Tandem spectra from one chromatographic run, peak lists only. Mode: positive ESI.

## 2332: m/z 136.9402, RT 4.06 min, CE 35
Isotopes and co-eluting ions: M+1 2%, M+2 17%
strong (>30%): 119.0357 103.0930 86.0452 84.9577 116.9247

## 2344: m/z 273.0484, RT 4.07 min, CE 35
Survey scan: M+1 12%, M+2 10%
strong (>30%): 149.9928 150.0002 150.0079 95.0150 183.8619 50.9798 94.0197 68.8868

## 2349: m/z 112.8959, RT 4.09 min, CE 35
strong (>30%): 112.8961 95.0242
medium (5-30%): 102.0231 82.8776

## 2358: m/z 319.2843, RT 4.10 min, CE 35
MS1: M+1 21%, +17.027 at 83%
strong (>30%): 112.8962
medium (5-30%): 59.0493 252.0403 75.0953

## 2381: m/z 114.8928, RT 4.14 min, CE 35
strong (>30%): 69.0703 79.0546 96.0812 55.0545
medium (5-30%): 55.0180 114.8939

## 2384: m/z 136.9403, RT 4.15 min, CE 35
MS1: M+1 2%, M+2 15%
strong (>30%): 119.0356 81.0700 94.0403 80.0379 91.0543

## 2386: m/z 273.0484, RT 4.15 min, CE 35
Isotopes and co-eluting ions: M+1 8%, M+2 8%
strong (>30%): 75.0443 102.1037 114.8932 267.1943 129.8419 139.0344 52.9674

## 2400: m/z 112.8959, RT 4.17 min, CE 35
strong (>30%): 112.8961 95.0243

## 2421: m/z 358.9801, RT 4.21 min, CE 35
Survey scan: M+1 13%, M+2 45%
strong (>30%): 116.0534 88.0221 358.9816
medium (5-30%): 229.9736 59.9906 77.9183 283.8831 228.1802 250.8762 300.2993 280.9672 267.1841 75.0535 237.9000

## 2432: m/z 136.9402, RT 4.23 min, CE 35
strong (>30%): 119.0356 81.0701 52.9771

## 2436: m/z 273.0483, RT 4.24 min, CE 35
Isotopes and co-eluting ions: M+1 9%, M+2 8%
strong (>30%): 114.8935 186.0707 68.9289 260.8123 165.1397 80.8695 66.0556 182.0630

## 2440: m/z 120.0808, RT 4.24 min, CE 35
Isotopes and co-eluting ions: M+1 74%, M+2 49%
strong (>30%): 120.0814 103.0547
medium (5-30%): 52.9006 109.9223 93.8976

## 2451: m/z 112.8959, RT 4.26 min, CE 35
strong (>30%): 112.8961 95.0242 104.0561
medium (5-30%): 112.8921

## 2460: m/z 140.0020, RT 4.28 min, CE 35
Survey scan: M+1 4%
strong (>30%): 121.0401 69.0340 60.0804 63.9025 70.0745

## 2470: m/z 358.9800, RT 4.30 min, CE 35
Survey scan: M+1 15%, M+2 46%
strong (>30%): 116.0534 358.9814 88.0220
medium (5-30%): 229.9736 59.9905 321.8917 72.0809 185.8469 217.0902 279.2783 81.0220 166.8605 80.9969 164.8157

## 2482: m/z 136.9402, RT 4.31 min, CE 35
strong (>30%): 119.0359 81.0701 94.0404 60.0646 74.0425

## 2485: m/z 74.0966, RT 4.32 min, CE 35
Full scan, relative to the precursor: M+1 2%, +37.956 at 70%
strong (>30%): 74.0969
medium (5-30%): 57.3336

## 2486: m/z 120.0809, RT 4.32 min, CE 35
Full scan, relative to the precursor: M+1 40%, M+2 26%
strong (>30%): 120.0813 103.0547
medium (5-30%): 91.0547 77.0388 100.9155

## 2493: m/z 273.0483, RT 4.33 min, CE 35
strong (>30%): 75.0445 129.1040 254.2931 102.1373 57.0337

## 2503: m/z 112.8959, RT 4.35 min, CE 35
strong (>30%): 112.8961 95.0246 69.0452 62.0137

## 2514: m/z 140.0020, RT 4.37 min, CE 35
strong (>30%): 119.8378 138.1128 88.9034 69.0340 55.9527 114.0519

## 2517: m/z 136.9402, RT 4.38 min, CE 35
strong (>30%): 119.0356 67.0545 115.9396 79.9302

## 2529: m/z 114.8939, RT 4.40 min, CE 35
strong (>30%): 79.0546 69.0701 96.0810 55.0545 114.8936

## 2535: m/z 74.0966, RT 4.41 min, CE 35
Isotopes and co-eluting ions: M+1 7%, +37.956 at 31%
strong (>30%): 74.0969
medium (5-30%): 65.8455

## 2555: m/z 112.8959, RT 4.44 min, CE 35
strong (>30%): 112.8960 78.9181 73.0090 55.0516 101.0012 77.9411

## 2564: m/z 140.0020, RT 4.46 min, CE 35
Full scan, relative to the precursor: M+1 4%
strong (>30%): 69.0338 68.1649 66.8653 66.4894 74.0519 112.8541

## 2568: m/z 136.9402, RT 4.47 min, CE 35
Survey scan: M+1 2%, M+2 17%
strong (>30%): 119.0356 61.0565 51.0579

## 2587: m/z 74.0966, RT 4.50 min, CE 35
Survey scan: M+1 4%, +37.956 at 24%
strong (>30%): 74.0969
medium (5-30%): 74.0604

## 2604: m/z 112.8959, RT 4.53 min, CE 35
strong (>30%): 112.8961 95.0244
medium (5-30%): 55.0035

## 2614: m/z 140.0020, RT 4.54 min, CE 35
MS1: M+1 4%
strong (>30%): 69.0339 98.9529 57.3380

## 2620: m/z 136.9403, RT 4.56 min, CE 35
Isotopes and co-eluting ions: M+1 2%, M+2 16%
strong (>30%): 119.0355 113.8512 79.8906 118.0600

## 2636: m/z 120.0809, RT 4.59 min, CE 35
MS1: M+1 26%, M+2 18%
strong (>30%): 120.0813 103.0547
medium (5-30%): 95.0495 77.0390 91.0546 93.0702 77.9000

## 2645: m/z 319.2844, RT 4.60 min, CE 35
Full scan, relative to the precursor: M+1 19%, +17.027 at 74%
strong (>30%): 112.8963
medium (5-30%): 59.0495 102.9996 240.9749 209.8843 77.1120

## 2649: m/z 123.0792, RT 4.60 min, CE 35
strong (>30%): 80.0498
medium (5-30%): 82.0529 84.1142 82.8727 96.0446 81.9028 57.9885

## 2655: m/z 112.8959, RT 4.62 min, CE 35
strong (>30%): 112.8960 70.0653 90.9123

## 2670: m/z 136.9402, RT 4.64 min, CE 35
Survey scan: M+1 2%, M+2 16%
strong (>30%): 119.0357 92.0246 104.8521 79.0545 80.9352

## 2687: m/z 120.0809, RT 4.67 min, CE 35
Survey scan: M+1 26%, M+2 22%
strong (>30%): 120.0813 103.0548
medium (5-30%): 77.0389 95.0495 91.0546

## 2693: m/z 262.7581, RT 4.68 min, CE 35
strong (>30%): 112.8963 114.8935
medium (5-30%): 59.0494 144.9556 74.9997 82.0979 93.1214 87.0546 56.9921 97.1145

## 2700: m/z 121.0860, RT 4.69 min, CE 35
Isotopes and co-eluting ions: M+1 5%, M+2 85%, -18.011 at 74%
strong (>30%): 80.0499 121.0846 78.6866 91.1420 50.9995 53.5473

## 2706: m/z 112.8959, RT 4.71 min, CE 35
strong (>30%): 112.8961 50.8992

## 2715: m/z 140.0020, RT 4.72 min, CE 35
strong (>30%): 69.0338 108.0130 126.1338 64.8831 54.0691

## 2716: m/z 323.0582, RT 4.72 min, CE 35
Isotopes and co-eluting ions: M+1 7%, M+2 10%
strong (>30%): 112.8961 323.0596 114.8936 63.9323 89.0602 117.8703 201.9376 69.0368 101.0986 75.0307 130.0957 179.2071

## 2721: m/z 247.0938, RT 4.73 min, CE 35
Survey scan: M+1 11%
strong (>30%): 136.0623
medium (5-30%): 247.0949 112.8959 58.0654 114.8934

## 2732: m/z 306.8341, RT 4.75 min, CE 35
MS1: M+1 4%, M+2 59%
strong (>30%): 232.9025 174.0391
medium (5-30%): 149.0240 112.8963 263.2649

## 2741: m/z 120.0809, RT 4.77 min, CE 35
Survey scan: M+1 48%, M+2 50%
strong (>30%): 120.0813 103.0546
medium (5-30%): 107.4307 58.0471 64.6685 115.8350 97.1554 91.4562 62.4869 62.3601

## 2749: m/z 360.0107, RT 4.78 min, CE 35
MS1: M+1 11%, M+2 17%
strong (>30%): 360.0117 116.0531 88.0219 320.0243 87.1192 65.9736 51.9920 204.1330

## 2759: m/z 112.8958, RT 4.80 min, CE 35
strong (>30%): 95.0244 112.8962 54.0432 64.9053
medium (5-30%): 103.9967

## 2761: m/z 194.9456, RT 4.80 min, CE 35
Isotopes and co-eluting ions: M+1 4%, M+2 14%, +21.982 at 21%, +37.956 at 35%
strong (>30%): 135.0445 127.8697 94.9299 67.0615 121.9577 161.0632 108.9136

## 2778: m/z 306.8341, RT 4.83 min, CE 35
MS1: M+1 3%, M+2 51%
strong (>30%): 232.9022 174.0392 112.8961
medium (5-30%): 219.1752 59.0494 192.9623 275.2004 137.9592 136.0166 85.0545 245.0755 73.0171 72.0726

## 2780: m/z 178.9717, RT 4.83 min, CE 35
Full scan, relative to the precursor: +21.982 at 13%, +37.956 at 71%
strong (>30%): 61.9595 146.0463 173.1261 65.0155 60.0452 62.0192

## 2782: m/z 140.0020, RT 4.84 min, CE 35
strong (>30%): 69.0338 50.9975 52.0175

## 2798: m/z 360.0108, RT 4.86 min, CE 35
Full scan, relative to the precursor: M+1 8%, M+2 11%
strong (>30%): 360.0100 163.0755 116.0533
medium (5-30%): 105.0341 80.0643 332.7105 349.8973 74.1005 60.0795

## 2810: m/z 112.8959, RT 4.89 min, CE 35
strong (>30%): 112.8959 95.0243

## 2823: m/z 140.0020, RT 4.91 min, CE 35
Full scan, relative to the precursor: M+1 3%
strong (>30%): 69.0338 66.9345 57.0065 106.0539 105.0645 137.1732 125.9562

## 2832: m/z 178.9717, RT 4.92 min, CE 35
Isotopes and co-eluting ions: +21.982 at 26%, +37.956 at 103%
strong (>30%): 88.0218 160.1970 54.9905 64.9210

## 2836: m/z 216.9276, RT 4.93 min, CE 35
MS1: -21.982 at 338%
strong (>30%): 86.0352 115.1333 128.0878 120.1005 86.9767 115.8717 185.0748 90.9341 53.9400

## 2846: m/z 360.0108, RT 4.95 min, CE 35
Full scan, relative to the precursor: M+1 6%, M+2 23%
strong (>30%): 360.0117 105.0339 337.7869 116.0534 302.9746 311.7082 272.9741 117.0565

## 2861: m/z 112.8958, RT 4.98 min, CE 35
strong (>30%): 112.8961
medium (5-30%): 73.9680 62.9997

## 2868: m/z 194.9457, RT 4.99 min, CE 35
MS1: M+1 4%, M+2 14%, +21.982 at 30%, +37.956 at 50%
strong (>30%): 71.9521 135.0446 67.0703 186.0540 59.9857 152.8769
medium (5-30%): 55.0190

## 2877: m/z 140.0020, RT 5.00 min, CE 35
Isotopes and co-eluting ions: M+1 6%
strong (>30%): 115.4089 52.8634 68.8333 67.5319 57.3752 59.7021 56.8743

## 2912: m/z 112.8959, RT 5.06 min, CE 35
strong (>30%): 112.8961 95.0244 63.0673

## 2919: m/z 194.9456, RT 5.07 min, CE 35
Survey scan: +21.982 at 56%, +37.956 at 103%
strong (>30%): 135.0445 71.9521 107.0495 191.9995 109.1411

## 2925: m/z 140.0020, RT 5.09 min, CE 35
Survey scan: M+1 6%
strong (>30%): 69.0338 74.0968 62.0780 76.9704 95.0732

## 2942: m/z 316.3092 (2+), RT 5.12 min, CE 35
strong (>30%): 492.4767 58.0655 493.4803
medium (5-30%): 140.1440 316.3104 450.4296 433.4026 436.4134 173.5459
weak (<5%): 394.3677

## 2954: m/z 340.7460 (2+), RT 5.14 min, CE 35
strong (>30%): 340.7474 58.0656 114.8933 112.8960
medium (5-30%): 140.1439 202.1078 541.3484 419.9344 83.5274 390.3777 84.0812 93.8311 438.1004 212.4153

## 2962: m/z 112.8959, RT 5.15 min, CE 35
strong (>30%): 112.8960
medium (5-30%): 58.9352 84.9951 78.0760

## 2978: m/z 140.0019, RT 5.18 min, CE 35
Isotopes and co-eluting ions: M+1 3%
strong (>30%): 69.0338 78.0352 74.0968

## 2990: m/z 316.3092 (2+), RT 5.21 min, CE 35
strong (>30%): 492.4758 58.0655 140.1435
medium (5-30%): 493.4799 316.3103 114.9574 108.3317 158.2874 469.9853 481.0997 204.2255 61.0183 97.3279

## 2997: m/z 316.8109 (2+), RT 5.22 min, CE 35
strong (>30%): 58.0656 492.4769 173.5357 140.1437 493.4809
medium (5-30%): 420.2842 236.4474 303.9034 57.5945 134.8858 150.4654 85.3754 54.1250 266.0092

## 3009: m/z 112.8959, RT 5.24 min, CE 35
strong (>30%): 112.8961
medium (5-30%): 95.0243 89.0529

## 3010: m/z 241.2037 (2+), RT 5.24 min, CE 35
strong (>30%): 58.0655 342.2652 241.2045
medium (5-30%): 81.0703 123.1174 98.9759 343.2683 84.0813 140.1440
weak (<5%): 116.9862

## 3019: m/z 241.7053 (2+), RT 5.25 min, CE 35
strong (>30%): 58.0655 342.2653
medium (5-30%): 81.0704 123.1175 98.9759 343.2691 241.7059 84.0813 140.1440
weak (<5%): 95.0858 116.9863

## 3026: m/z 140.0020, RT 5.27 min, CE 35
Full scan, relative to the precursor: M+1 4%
strong (>30%): 121.8724 74.0968

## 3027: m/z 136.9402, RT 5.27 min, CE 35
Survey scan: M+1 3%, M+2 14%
strong (>30%): 119.0357 94.0403 81.0704 92.0249

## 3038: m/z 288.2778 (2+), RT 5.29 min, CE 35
strong (>30%): 436.4134 58.0655 112.8960 437.4161
medium (5-30%): 140.1440 173.5361 91.9786 149.9906 411.4799 149.9997 131.7658 203.2905 50.8640 139.9398

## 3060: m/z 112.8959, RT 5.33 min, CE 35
strong (>30%): 112.8960
medium (5-30%): 86.9105 64.9530 95.0244

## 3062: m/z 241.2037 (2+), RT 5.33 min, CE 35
strong (>30%): 98.9759 116.9863 58.0655
medium (5-30%): 177.0075 342.2656 241.2037 140.0024 134.9970 127.4616 85.0762 218.6074 158.0126 53.1000 161.3569

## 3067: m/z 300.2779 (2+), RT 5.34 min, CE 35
strong (>30%): 58.0655 300.2791 140.1440 460.4144
medium (5-30%): 263.7337 486.4296 461.4168 209.1520 347.2930 112.8961 235.1678
weak (<5%): 348.2879 323.2014

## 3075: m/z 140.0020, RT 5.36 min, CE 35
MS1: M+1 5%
strong (>30%): 69.0339 100.4982 92.7959 74.9871 53.3278 78.3723 120.5057

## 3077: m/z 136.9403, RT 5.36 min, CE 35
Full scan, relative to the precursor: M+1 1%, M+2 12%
strong (>30%): 119.0355 62.0375

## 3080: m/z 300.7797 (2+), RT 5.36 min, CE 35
strong (>30%): 58.0655 140.1441
medium (5-30%): 300.7800 460.4138 173.5350 263.7333 112.8962 59.0686 134.7934 59.8891
weak (<5%): 206.5678 298.5127 229.9445 191.9277

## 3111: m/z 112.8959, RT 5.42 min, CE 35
strong (>30%): 112.8961
medium (5-30%): 75.0337

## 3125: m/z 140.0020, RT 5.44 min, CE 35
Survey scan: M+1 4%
strong (>30%): 72.5044 105.9849 108.2642 106.4732 118.5102 63.2075 59.0935 53.3309 97.3883

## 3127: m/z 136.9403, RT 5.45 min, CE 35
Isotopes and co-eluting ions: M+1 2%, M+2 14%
strong (>30%): 119.0357 81.0701 95.0860 82.0404 74.0502 64.0420 73.0399 84.9599 52.0548 78.8880

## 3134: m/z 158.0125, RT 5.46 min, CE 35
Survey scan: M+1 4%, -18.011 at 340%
strong (>30%): 58.0656
medium (5-30%): 117.0308 103.0845

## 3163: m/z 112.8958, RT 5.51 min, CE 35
strong (>30%): 112.8961 79.4490 80.7440 59.7111 58.7692 54.2220

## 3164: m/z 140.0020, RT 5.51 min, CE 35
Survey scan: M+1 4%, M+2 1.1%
strong (>30%): 98.9843 103.1063 95.0916 57.9340

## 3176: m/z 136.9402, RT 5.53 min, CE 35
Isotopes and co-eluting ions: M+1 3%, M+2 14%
strong (>30%): 119.0358 81.0702 92.0582 91.0544

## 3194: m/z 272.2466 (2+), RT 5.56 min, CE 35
strong (>30%): 58.0655 140.1440
medium (5-30%): 404.3520 272.2472 265.2147 173.5346 405.3539 291.2305
weak (<5%): 430.3667

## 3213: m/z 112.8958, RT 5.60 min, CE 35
strong (>30%): 112.8961
medium (5-30%): 96.1339 107.0231 99.1241 51.0762 100.1185

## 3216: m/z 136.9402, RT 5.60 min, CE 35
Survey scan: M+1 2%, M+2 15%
strong (>30%): 119.0359 81.0702 91.0545 95.0859 68.9792 88.9566

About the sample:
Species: Vibrio cholerae
Instrument: Thermo Fusion Orbitrap
This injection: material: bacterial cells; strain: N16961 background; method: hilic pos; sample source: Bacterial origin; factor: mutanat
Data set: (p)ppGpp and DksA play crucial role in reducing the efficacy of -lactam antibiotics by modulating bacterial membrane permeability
